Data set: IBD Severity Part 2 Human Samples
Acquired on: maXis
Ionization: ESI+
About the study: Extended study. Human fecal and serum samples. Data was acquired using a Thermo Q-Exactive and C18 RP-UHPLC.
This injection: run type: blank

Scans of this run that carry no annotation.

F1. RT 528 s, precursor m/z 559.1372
559.130 100
184.893 5
207.040 3
226.957 2
225.066 2
221.122 2
301.057 2
357.070 2

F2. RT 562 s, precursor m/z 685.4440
685.437 100
197.079 4

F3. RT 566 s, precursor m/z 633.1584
633.152 100
357.066 6
355.055 6
356.068 3

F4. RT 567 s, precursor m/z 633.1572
633.151 100
357.066 5
267.001 3
299.078 2
355.071 2
283.050 2
287.011 2
225.066 2
356.077 1
373.094 1
224.062 1
281.049 1
300.062 1
343.012 1

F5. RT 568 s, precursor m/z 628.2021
355.070 100
223.063 29
299.059 26
285.011 26
356.070 24
359.028 22
266.996 16
371.102 15
225.043 13
281.048 12
224.068 11
429.087 11
357.066 10
372.103 10

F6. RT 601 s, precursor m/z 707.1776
707.167 100
355.073 6
357.068 6
299.067 5
430.091 3
90.976 3
224.063 3
267.003 3
342.012 3
301.060 2
371.101 2
158.962 2
431.094 2
293.135 2

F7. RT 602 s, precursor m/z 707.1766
707.169 100
357.069 8
355.062 5
356.070 4
285.013 4
223.063 3
361.032 3
431.088 3
224.063 2
149.043 2
301.057 2
373.103 2
299.060 2
359.067 2

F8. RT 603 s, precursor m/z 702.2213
355.070 100
371.101 54
359.027 46
299.062 43
223.063 42
356.070 33
429.089 26
285.010 20
341.018 17
357.068 17
430.088 16
73.046 15
281.052 15
297.081 13

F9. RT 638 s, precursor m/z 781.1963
781.185 100
356.072 17
299.063 13
361.026 10
355.069 9
357.069 9
371.106 8
431.090 7
301.063 7
341.019 6
223.066 5
281.052 5
323.146 5
359.041 5

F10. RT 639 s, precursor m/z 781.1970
781.188 100
355.071 14
357.065 10
356.071 9
372.101 8
371.103 7
430.085 7
373.097 4
300.062 4
223.065 4
299.063 4
447.116 4
224.067 4
73.047 3

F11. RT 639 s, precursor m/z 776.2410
355.070 100
299.061 52
371.101 47
356.070 28
359.027 28
223.065 26
372.101 24
429.087 24
281.049 21
357.068 20
373.099 17
285.011 16
445.123 13
300.059 13

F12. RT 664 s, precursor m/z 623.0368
623.034 100
540.003 70
477.986 16
541.007 12
558.017 12
415.975 9
90.978 9
123.043 9
80.948 9
393.970 9
455.990 8
190.901 7
284.810 7
413.972 7

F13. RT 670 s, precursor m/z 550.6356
550.629 100
90.976 9
80.948 8
197.079 6
343.225 6
237.110 5
175.038 5
351.182 5

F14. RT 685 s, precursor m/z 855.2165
855.206 100
356.071 16
355.068 12
373.107 10
372.101 9
431.089 9
357.069 9
371.101 8
359.029 6
447.120 5
358.063 5
281.052 5
299.069 5
416.036 4

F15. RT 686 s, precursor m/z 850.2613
355.070 100
371.098 62
429.091 49
356.070 27
445.122 26
357.066 22
223.066 19
372.102 19
373.095 18
281.051 14
341.017 13
431.086 12
297.079 12
446.120 11

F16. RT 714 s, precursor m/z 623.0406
540.007 100
216.920 47
226.949 47
477.988 37
393.975 35
158.963 29
558.015 28
475.985 25
331.957 24
90.976 22
237.106 22
415.974 21
416.960 19
252.970 19

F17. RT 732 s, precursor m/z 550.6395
90.975 100
226.949 63
80.948 57
218.921 55
280.893 31
228.951 27

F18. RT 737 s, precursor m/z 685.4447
685.436 100
216.924 18
226.950 17
218.921 10
200.949 6
90.976 5
620.428 5
368.195 5
284.910 5

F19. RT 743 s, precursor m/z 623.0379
623.034 100
540.005 84
216.924 45
226.951 40
477.988 34
64.978 22
90.977 20
158.966 20
413.967 17
156.984 17
284.988 17
621.406 17
558.016 16
415.978 15

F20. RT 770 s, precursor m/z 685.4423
685.436 100
216.921 22
218.917 18
226.953 16
258.933 8
280.893 6
311.150 6
352.890 6

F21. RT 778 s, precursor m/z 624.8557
622.029 100
226.951 18
216.923 11
540.003 10
623.032 10
158.965 6
200.953 4
558.016 4
218.918 4
351.959 4
477.990 4
393.976 4
413.978 4
90.977 4

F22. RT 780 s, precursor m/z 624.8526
622.032 100
623.031 17
216.924 13
540.003 10
226.951 8
477.990 7
218.919 5
475.994 4
541.026 4
558.020 4
200.952 3
413.974 3
455.984 2
557.986 2

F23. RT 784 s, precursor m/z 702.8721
226.951 100
362.923 27
216.926 17
200.953 15
158.965 7
227.954 7
90.976 5
311.143 5
360.928 5
278.875 5
342.885 5
430.914 4
319.232 4

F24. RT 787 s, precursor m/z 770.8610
226.952 100
362.925 48
430.914 28
158.964 16
216.921 12
363.933 8
200.952 7
498.903 6
294.936 6
420.884 6
280.899 5
431.911 4
90.976 4
242.937 4

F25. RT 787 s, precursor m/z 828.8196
226.951 100
352.897 58
420.889 36
362.930 29
430.917 28
158.964 22
216.924 18
488.877 16
422.884 14
90.977 14
294.940 13
200.951 11
336.921 11
354.893 7

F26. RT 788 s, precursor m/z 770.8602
226.951 100
362.926 41
430.910 25
294.934 9
158.964 8
90.976 6
200.955 5
336.926 2
499.914 2
498.906 2
363.937 2

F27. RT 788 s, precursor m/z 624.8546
622.029 100
226.952 25
623.030 22
216.924 11
158.964 9
218.918 8
540.006 8
90.977 6
200.951 3
455.978 3
475.985 3
541.010 3
415.972 3
558.013 3

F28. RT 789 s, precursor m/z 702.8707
226.952 100
362.925 28
158.964 13
430.912 11
294.938 8
90.978 6
227.956 3
200.953 3
363.926 2
228.954 2

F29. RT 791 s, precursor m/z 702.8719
226.952 100
362.927 27
158.965 26
430.915 15
294.937 13
90.976 8
227.957 3
306.892 3
252.874 2

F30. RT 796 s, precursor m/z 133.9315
92.904 100
94.899 53
57.934 11
121.089 10
61.929 9
116.970 8
62.928 8
118.053 6
74.935 6
64.927 6
112.909 5
